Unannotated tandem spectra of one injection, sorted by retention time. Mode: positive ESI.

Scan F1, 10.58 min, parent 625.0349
623.0318|175, 622.0290|999, 540.0056|101

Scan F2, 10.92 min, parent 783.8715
783.8742|654, 781.5543|59, 780.7573|43, 780.5110|76, 780.2755|55,
737.4958|49, 621.4267|62, 554.3737|74, 525.8540|72, 525.3488|66,
505.3375|66, 496.8310|45, 496.3270|71, 467.8006|44, 467.3127|45,
447.2909|79, 438.7924|48, 438.2841|62, 380.2500|58, 371.2391|45,
351.2243|45, 186.1223|59, 185.0761|66, 184.0730|999, 175.1336|74,
157.1040|47, 117.0919|74, 115.0737|52, 108.0847|54, 99.0811|45,
87.0434|45

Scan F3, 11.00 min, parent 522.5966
522.5972|999, 270.3141|33

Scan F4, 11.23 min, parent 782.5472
780.7647|158, 780.5172|308, 780.2604|347, 780.0078|174, 779.5635|134,
737.5046|144, 682.5809|122, 659.5969|237, 641.4399|142, 635.3312|125,
563.3708|142, 554.8669|153, 554.3650|196, 525.3581|224, 505.3322|229,
496.3296|204, 467.3074|151, 447.2978|202, 438.7900|202, 438.2677|140,
409.7659|215, 380.2474|185, 351.2310|148, 307.2644|147, 273.1852|125,
233.1758|158, 186.1227|136, 184.0742|999, 175.1329|303, 133.0870|204,
117.0913|319, 87.0462|180

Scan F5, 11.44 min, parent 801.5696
798.5612|481, 795.5491|378, 762.5005|369, 737.4982|562, 728.9944|481,
679.4573|522, 670.4556|490, 641.4265|558, 612.9062|400, 612.4187|815,
583.8971|419, 583.4073|400, 563.3839|441, 554.8666|437, 554.3576|463,
525.8530|446, 525.3496|504, 497.3332|396, 496.3289|554, 467.8094|594,
467.3113|770, 447.2945|738, 438.2869|999, 429.2820|486, 409.7686|765,
409.2689|841, 389.2485|450, 371.2371|373, 233.1728|967, 215.1447|414,
186.1231|648, 175.1319|567, 157.0972|432, 117.0917|671, 108.0848|446,
87.0465|508

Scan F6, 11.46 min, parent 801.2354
795.5535|511, 762.3024|380, 738.5150|342, 737.5046|626, 699.9692|300,
679.4675|596, 583.3929|599, 563.3753|611, 554.8729|588, 554.3781|592,
525.8628|496, 525.3453|615, 505.3372|615, 496.3293|999, 467.8055|357,
467.3147|799, 447.2925|519, 438.2812|603, 429.2888|473, 410.2588|307,
409.7603|327, 409.2651|645, 389.2525|503, 351.7296|296, 351.2201|446,
331.2142|538, 233.1753|611, 186.1255|688, 177.1184|315, 175.1360|634,
166.1286|573, 157.1072|430, 117.0910|596, 115.0712|346, 99.0806|738,
87.0444|565

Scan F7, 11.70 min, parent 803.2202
803.2191|999, 801.5418|33, 795.5477|59, 680.4650|29, 679.4648|37,
641.4334|34, 622.4182|36, 621.4103|31, 612.9072|33, 612.4154|64,
583.8925|46, 583.3941|64, 563.3800|32, 554.8747|29, 554.3707|55,
526.3548|28, 525.8568|48, 525.3497|86, 505.3332|74, 497.3349|29,
496.8314|52, 496.3302|70, 467.8108|61, 467.3074|86, 447.2941|61,
438.2841|85, 409.7726|31, 409.2642|65, 389.2517|69, 380.2451|68,
371.2448|33, 233.1776|36, 186.1242|38, 175.1324|41, 117.0922|51,
99.0796|39

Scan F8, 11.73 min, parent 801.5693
798.5421|376, 796.5560|455, 795.5461|672, 737.5004|516, 679.4567|532,
641.4343|514, 621.4249|371, 612.9142|360, 612.4131|404, 583.9039|352,
583.3899|616, 564.3792|369, 563.3727|462, 554.8732|367, 554.3727|759,
525.8495|362, 525.3453|362, 505.3346|455, 496.8296|518, 496.3305|810,
467.8126|616, 467.3102|999, 447.2929|530, 438.2906|842, 409.7715|467,
409.2635|551, 389.2519|329, 380.2455|565, 307.2660|371, 244.1673|371,
215.1438|432, 186.1251|448, 175.1325|434, 157.1203|296, 117.0904|409,
99.0798|455

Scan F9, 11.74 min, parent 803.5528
803.5551|999, 795.5462|70, 762.0077|60, 738.5033|34, 737.5104|51,
679.4586|57, 621.4213|60, 612.9180|42, 612.4137|49, 583.8903|44,
583.3968|71, 554.8781|51, 554.3713|130, 526.3532|49, 525.8538|60,
525.3505|91, 505.3305|48, 496.8262|52, 496.3285|145, 495.3173|36,
467.8141|45, 467.3096|107, 447.2910|78, 438.2845|153, 409.7729|59,
409.2655|128, 389.2497|82, 380.2451|44, 371.2440|41, 351.2248|83,
233.1714|34, 215.1524|34, 186.1255|42, 175.1325|64, 157.1046|40,
117.0937|41

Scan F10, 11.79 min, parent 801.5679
795.5386|371, 738.5001|298, 737.5027|391, 728.5021|259, 699.9730|271,
679.4675|343, 670.4560|219, 641.9312|250, 621.4154|239, 612.9185|306,
583.8987|298, 583.3952|363, 563.3793|384, 554.8732|310, 554.3650|263,
525.8600|271, 525.3464|580, 496.8365|282, 496.3272|793, 467.7982|395,
467.3115|999, 447.2928|395, 438.2867|764, 409.7654|354, 409.2595|421,
389.2505|334, 380.7432|252, 380.2446|367, 322.2064|276, 244.1642|248,
233.1745|265, 186.1271|352, 175.1312|391, 157.1000|271, 117.0907|271,
99.0797|378

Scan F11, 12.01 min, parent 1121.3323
1121.3368|999, 1096.6968|87, 1095.6995|52, 980.1976|48, 839.5935|43,
833.4814|56, 790.4448|65, 789.4450|113, 699.4667|40, 548.8489|68,
548.3550|74, 309.2749|42, 308.2678|127, 307.2642|733, 264.2433|50,
263.2365|193, 245.2285|99, 144.0784|50

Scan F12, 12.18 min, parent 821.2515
819.0323|380, 818.3130|310, 817.8188|431, 795.5579|306, 680.4586|316,
679.4698|740, 670.9653|396, 641.9427|412, 641.4468|367, 612.4163|479,
583.8954|380, 583.3986|380, 563.3687|450, 554.8739|316, 554.3710|393,
525.3507|999, 505.3336|482, 496.3244|639, 467.8072|568, 467.3107|897,
448.2997|341, 447.2961|447, 438.7827|364, 438.2950|491, 409.7664|322,
409.2687|674, 380.2494|546, 351.2219|440, 273.1859|539, 233.1800|456,
186.1285|405, 175.1349|306, 157.0989|300, 117.0900|702, 99.0791|300,
87.0471|329

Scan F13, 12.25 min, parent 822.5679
822.5688|999, 821.0450|50, 820.7960|33, 820.5558|59, 820.2972|74,
820.0419|56, 795.5423|38, 699.4835|31, 679.4642|45, 641.9398|33,
641.4343|30, 621.4166|30, 612.4094|36, 554.8792|48, 554.3724|65,
525.8539|47, 525.3511|48, 505.3382|30, 496.8307|35, 496.3327|58,
468.3098|35, 467.8091|46, 467.3095|120, 447.2969|30, 438.7869|50,
438.2869|38, 409.7703|35, 409.2684|35, 389.2509|42, 371.2456|29,
351.2226|32, 307.2632|29, 233.1733|50, 186.1253|29, 175.1345|41,
117.0921|56

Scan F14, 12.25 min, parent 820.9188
818.5696|480, 796.5584|279, 795.5391|432, 776.5391|375, 737.5056|582,
679.4658|264, 642.4429|351, 641.4421|471, 621.4178|411, 612.9051|294,
612.4151|543, 583.4057|687, 555.3719|381, 554.8828|519, 554.3723|501,
525.8477|528, 525.3535|999, 505.3315|345, 496.8373|726, 496.3267|702,
467.8041|504, 467.3129|639, 447.2967|612, 439.2988|324, 438.7901|468,
438.2937|336, 409.2715|582, 389.2635|312, 342.2228|345, 307.2635|423,
273.1830|309, 233.1783|303, 175.1309|564, 157.1179|288, 117.0913|660,
87.0452|321

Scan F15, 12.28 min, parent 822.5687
822.5665|999, 820.8160|45, 820.5490|40, 820.2943|64, 820.0480|37,
796.5583|30, 795.5425|57, 787.2870|23, 738.5007|25, 737.5004|35,
679.4642|42, 670.4592|24, 641.4320|28, 621.4164|31, 612.9099|43,
612.4143|69, 583.3984|45, 563.3796|35, 554.3718|55, 525.3487|89,
505.3342|41, 496.8316|74, 496.3298|113, 467.8160|57, 467.3102|86,
447.2918|43, 438.7946|31, 438.2852|89, 409.2652|98, 389.2476|39,
380.7420|26, 380.2495|40, 233.1793|36, 186.1235|63, 175.1329|45,
117.0907|23

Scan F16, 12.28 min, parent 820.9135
818.3134|346, 817.8242|314, 795.5466|568, 679.4547|561, 641.9317|279,
641.4323|295, 621.4133|336, 612.4159|336, 583.8921|593, 583.3906|577,
554.3710|850, 525.3529|587, 505.3348|447, 496.8257|663, 496.3282|549,
467.8035|260, 467.3072|777, 447.2892|558, 438.7886|631, 438.2888|520,
409.2669|574, 389.2488|330, 380.7419|514, 380.2456|358, 351.2273|298,
322.2016|336, 309.2792|279, 244.1671|257, 233.1748|437, 215.1446|365,
206.1391|289, 186.1238|999, 175.1325|472, 133.0876|257, 117.0947|729,
115.0794|374

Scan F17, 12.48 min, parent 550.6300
550.6292|999, 298.3574|42

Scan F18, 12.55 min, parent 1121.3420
1121.3357|999, 1096.7112|92, 1095.7003|69, 980.6946|31, 979.7165|32,
833.4741|37, 790.4486|45, 789.4427|148, 548.8550|49, 548.3597|30,
309.2766|54, 308.2661|103, 307.2625|472, 282.2532|36, 263.2379|163,
245.2285|111, 133.0877|40

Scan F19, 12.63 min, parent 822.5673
822.5681|999, 820.8058|33, 820.5420|43, 795.5488|58, 737.5071|37,
680.4655|31, 679.4571|48, 621.4156|39, 583.3994|38, 563.3802|34,
555.3717|46, 554.8651|34, 554.3726|71, 553.3591|41, 525.8552|41,
525.3530|55, 496.3275|71, 479.9784|35, 467.3132|74, 447.2914|40,
439.2976|33, 438.2840|74, 429.2994|44, 410.2666|31, 409.7680|47,
409.2648|59, 389.2598|31, 380.7582|35, 380.2421|50, 371.2354|40,
313.1970|38, 307.2640|31, 233.1725|33, 186.1219|97, 175.1310|54,
99.0802|50

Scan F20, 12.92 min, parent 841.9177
841.9131|999, 839.5893|44, 838.5688|38, 795.5444|72, 737.5156|38,
679.4553|55, 641.9328|49, 641.4356|60, 612.9194|60, 583.3946|81,
554.8726|91, 554.3718|118, 525.8546|90, 525.3498|92, 505.3388|49,
496.3299|85, 468.3158|45, 467.8165|47, 467.3113|149, 438.2835|90,
409.7608|38, 409.2709|58, 380.2427|39, 331.2117|46, 307.2658|64,
244.1662|44, 186.1219|50, 175.1343|44, 117.0914|56

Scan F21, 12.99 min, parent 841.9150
841.9139|999, 840.3391|39, 796.5462|45, 795.5444|56, 738.5073|33,
737.5098|44, 679.4531|61, 670.9668|49, 670.4660|51, 642.4373|36,
641.4325|62, 612.4142|43, 584.4054|49, 583.3938|68, 555.3679|33,
554.8696|52, 554.3755|61, 525.8495|43, 525.3488|95, 505.3252|39,
496.8331|36, 496.3283|80, 467.8171|36, 467.3156|103, 447.2893|33,
438.2850|95, 409.7621|51, 380.2475|78, 307.2644|40, 233.1747|37,
186.1259|49, 175.1293|45, 157.1025|39, 117.0917|32, 99.0799|63,
59.0522|35

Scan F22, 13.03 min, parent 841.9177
841.9156|999, 839.2983|31, 838.5770|33, 680.4503|32, 679.4610|37,
670.9465|29, 670.4564|51, 641.9517|44, 621.4283|42, 612.4182|46,
583.8922|52, 583.3911|60, 563.3723|33, 554.8775|29, 554.3681|67,
525.8533|35, 525.3519|86, 505.3458|44, 496.8318|63, 496.3346|136,
467.8058|37, 467.3104|168, 447.2953|31, 438.2917|99, 409.7700|63,
409.2722|64, 389.2561|70, 380.2510|52, 313.2003|29, 307.2616|46,
233.1743|37, 215.1413|53, 186.1258|42, 175.1343|36, 157.1048|31,
117.0918|84

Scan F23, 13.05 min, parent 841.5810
841.5787|999, 839.5797|79, 801.7886|65, 795.5358|87, 737.5034|84,
728.4920|60, 680.4677|60, 679.4603|88, 612.9119|68, 612.4202|79,
583.3910|101, 582.3892|56, 554.8677|88, 554.3782|99, 526.3544|59,
525.8502|60, 525.3474|150, 505.3274|95, 496.8306|126, 496.3287|115,
467.8128|122, 467.3118|213, 447.2922|98, 438.2859|116, 409.2654|86,
389.2578|73, 380.2454|92, 313.1999|67, 267.1751|56, 247.8278|80,
244.1665|75, 233.1740|117, 186.1308|64, 175.1404|71, 157.1210|82,
117.0903|89

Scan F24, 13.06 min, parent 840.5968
838.5616|320, 802.2883|274, 795.5516|320, 737.4971|402, 670.4803|274,
621.4233|445, 612.4094|336, 583.8920|359, 583.3873|643, 554.3693|732,
525.8503|346, 525.3514|626, 497.3349|264, 496.8401|326, 496.3353|498,
467.8105|554, 467.3138|999, 439.2823|264, 438.7946|462, 438.2881|498,
410.2597|264, 371.2428|504, 351.2244|468, 307.2648|277, 186.1249|504,
175.1301|277, 157.1203|369, 117.0911|307, 115.0738|284

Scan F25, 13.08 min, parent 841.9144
841.9158|999, 839.8108|36, 802.2795|48, 795.5506|86, 737.4981|40,
699.4724|53, 670.4566|39, 641.4332|55, 621.4261|60, 612.9196|36,
612.4166|60, 583.8939|57, 583.3838|56, 554.3829|87, 525.3511|139,
497.3252|54, 496.8326|52, 496.3274|125, 467.8085|48, 467.3124|101,
447.2997|43, 438.7882|63, 438.2863|76, 409.7773|50, 409.2683|106,
408.2590|44, 390.2628|45, 380.7564|54, 380.2456|51, 379.2357|43,
273.1905|50, 186.1268|42, 175.1316|55, 157.1254|43, 117.0915|58,
99.0831|58

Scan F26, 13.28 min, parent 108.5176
102.9559|117, 101.9491|191, 100.9445|88, 99.9483|999, 97.0094|258,
96.0092|105, 90.9479|590, 87.0064|393, 72.9388|192, 57.9372|147

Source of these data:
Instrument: maXis
Run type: blank
Method: no injection blank
Data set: GFOP - Food - Plate15 grain
Keywords: Global FoodOmics, GFOP, food, grain, metabolome, microbiome
